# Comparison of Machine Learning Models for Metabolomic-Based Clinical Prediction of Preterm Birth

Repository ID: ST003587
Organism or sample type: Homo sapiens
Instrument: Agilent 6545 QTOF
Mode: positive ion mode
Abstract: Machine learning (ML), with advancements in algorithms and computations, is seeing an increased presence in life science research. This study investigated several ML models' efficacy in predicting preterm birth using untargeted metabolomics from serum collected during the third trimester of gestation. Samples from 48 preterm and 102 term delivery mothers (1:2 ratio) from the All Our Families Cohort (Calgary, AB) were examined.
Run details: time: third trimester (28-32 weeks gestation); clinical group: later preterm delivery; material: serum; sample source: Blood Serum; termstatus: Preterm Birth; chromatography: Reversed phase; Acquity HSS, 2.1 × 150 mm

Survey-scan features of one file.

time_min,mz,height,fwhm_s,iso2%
13.13,493.325,1.3e3,3,-
13.13,613.441,1.0e3,5,-
13.13,511.334,9.6e2,3,-
13.14,541.384,1.5e3,4,-
13.14,637.439,1.5e3,3,-
13.14,539.366,1.2e3,3,-
13.14,243.941,1.2e3,53,-
13.14,633.468,1.1e3,5,-
13.14,631.452,9.0e2,4,-
13.14,545.415,7.9e2,8,-
13.14,535.395,5.5e3,3,6
13.14,517.384,2.4e3,10,-
13.14,557.378,2.1e3,3,-
13.14,339.182,1.5e3,8,-
13.14,611.424,1.5e3,3,-
13.15,589.442,4.1e3,4,11
13.15,635.482,7.5e2,3,-
13.15,607.391,5.5e3,3,6
13.15,463.374,2.1e3,3,-
13.15,675.378,8.4e2,3,-
13.16,558.471,1.7e3,4,-
13.17,586.502,4.5e3,5,-
13.18,380.208,3.9e3,8,34
13.23,540.460,9.7e2,7,-
13.35,460.267,1.4e3,93,-
13.35,638.533,8.8e2,7,-
13.35,615.458,2.5e3,8,-
13.35,409.234,7.3e2,5,-
13.43,585.408,7.9e2,6,-
13.43,563.426,4.3e3,5,-
13.50,409.234,1.5e3,4,35
13.58,515.369,2.1e3,4,-
13.60,543.400,8.5e2,5,-
13.66,124.087,1.4e3,99,-
13.70,103.955,4.0e3,93,-
13.71,506.382,1.4e3,4,-
13.71,483.306,4.5e3,3,-
13.72,122.096,7.9e2,93,-
13.91,69.994,1.0e3,20,-
13.93,284.910,1.3e3,33,-
14.01,243.884,2.1e3,33,40
14.11,595.492,1.2e3,7,-
14.12,639.455,2.1e3,4,-
14.12,541.382,1.5e3,4,-
14.12,382.223,1.3e3,6,-
14.12,341.197,1.0e3,5,-
14.12,199.169,8.3e2,4,-
14.22,105.953,1.5e3,92,-
14.24,441.403,9.6e2,5,-
14.24,396.346,8.7e2,6,-
14.24,418.327,7.3e2,6,-
14.44,413.264,7.6e2,5,-
14.48,365.134,1.4e3,69,-
14.51,467.311,8.8e2,4,-
14.52,393.296,1.1e3,5,-
14.52,490.387,9.5e2,4,-
14.59,629.232,8.1e2,5,-
14.60,607.251,9.2e2,5,-
14.61,299.138,3.2e3,6,-
14.61,284.114,1.3e3,5,-
14.61,581.238,9.9e2,5,-
14.62,283.106,1.1e3,5,-
14.62,617.473,1.1e3,10,-
14.63,641.188,1.6e3,6,51
14.68,147.952,9.1e2,15,-
14.72,244.884,7.2e2,12,-
14.73,87.936,1.8e3,13,-
14.73,125.972,9.6e2,15,-
14.73,113.947,7.8e2,13,-
14.74,117.959,1.7e3,14,-
14.74,286.905,1.3e3,13,-
14.74,252.972,9.9e2,20,-
14.74,86.941,9.0e2,13,-
14.75,101.964,3.5e3,14,-
14.75,92.503,1.7e3,8,-
14.75,57.934,1.2e3,12,-
14.75,71.990,1.1e3,8,-
14.75,115.964,4.6e3,11,-
14.75,124.964,3.7e3,8,-
14.75,126.967,3.7e3,13,40
14.75,91.008,2.3e3,10,-
14.75,642.565,2.0e3,11,-
14.75,116.952,2.0e3,12,-
14.75,245.879,1.9e3,13,-
14.75,111.020,1.3e3,11,-
14.76,142.991,2.9e3,13,-
14.76,138.980,1.9e3,9,-
14.76,92.005,1.3e3,9,-
14.76,284.910,3.1e3,13,-
14.76,141.983,2.6e3,13,-
14.76,102.954,1.1e3,13,-
14.76,70.495,8.7e2,9,-
14.76,165.990,7.4e2,9,-
14.77,114.956,5.4e3,13,-
14.77,243.884,5.3e3,13,-
14.77,85.941,4.5e3,15,-
14.77,160.949,3.4e3,11,-
14.77,84.945,2.0e3,14,-
14.77,185.988,1.7e3,15,-
14.77,188.978,1.7e3,14,-
